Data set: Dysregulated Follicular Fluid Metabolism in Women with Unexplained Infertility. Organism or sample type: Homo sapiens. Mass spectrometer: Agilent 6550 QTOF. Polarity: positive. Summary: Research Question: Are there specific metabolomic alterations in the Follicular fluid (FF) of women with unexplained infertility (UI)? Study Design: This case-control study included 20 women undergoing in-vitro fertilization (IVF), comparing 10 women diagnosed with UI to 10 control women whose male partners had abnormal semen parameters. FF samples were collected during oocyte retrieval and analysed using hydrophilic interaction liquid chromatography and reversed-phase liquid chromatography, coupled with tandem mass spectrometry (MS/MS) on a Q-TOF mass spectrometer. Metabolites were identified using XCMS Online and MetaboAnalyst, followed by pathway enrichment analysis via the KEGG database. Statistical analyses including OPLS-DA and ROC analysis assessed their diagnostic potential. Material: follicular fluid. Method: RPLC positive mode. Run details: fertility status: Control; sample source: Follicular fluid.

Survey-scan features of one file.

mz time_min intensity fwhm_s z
520.432 8.26 6.7e3 30 1
441.260 8.26 6.4e3 36 1
446.359 8.26 6.1e3 36 1
330.246 8.26 5.4e3 39 -
448.374 8.26 5.0e3 36 -
121.100 8.26 4.6e3 65 -
450.294 8.26 4.5e3 33 -
286.271 8.26 3.3e3 30 -
449.289 8.26 3.2e3 33 -
309.239 8.26 3.0e3 43 -
343.222 8.26 2.9e3 62 -
127.110 8.26 2.8e3 56 -
434.270 8.26 2.7e3 85 -
412.335 8.26 2.6e3 19 -
353.255 8.26 2.2e3 16 -
307.224 8.26 2.0e3 26 -
327.200 8.26 1.9e3 36 -
522.447 8.31 8.4e3 46 1
493.309 8.31 4.7e3 32 -
258.277 8.31 4.6e3 39 -
471.322 8.31 4.5e3 18 -
484.379 8.31 4.4e3 36 -
502.420 8.31 3.9e3 29 -
467.353 8.31 3.7e3 36 -
371.255 8.31 3.5e3 22 -
269.098 8.31 3.1e3 19 -
403.230 8.31 2.9e3 19 -
425.213 8.31 2.6e3 19 -
420.308 8.31 2.5e3 33 -
851.609 8.31 2.4e3 16 -
367.297 8.31 2.2e3 36 -
356.240 8.31 2.2e3 33 -
350.302 8.31 2.1e3 26 -
249.219 8.31 2.0e3 26 -
517.385 8.31 1.9e3 16 -
329.244 8.36 9.8e3 84 -
492.305 8.36 8.4e3 36 -
550.273 8.36 7.7e3 29 1
321.238 8.36 7.6e3 39 1
574.260 8.36 6.7e3 19 -
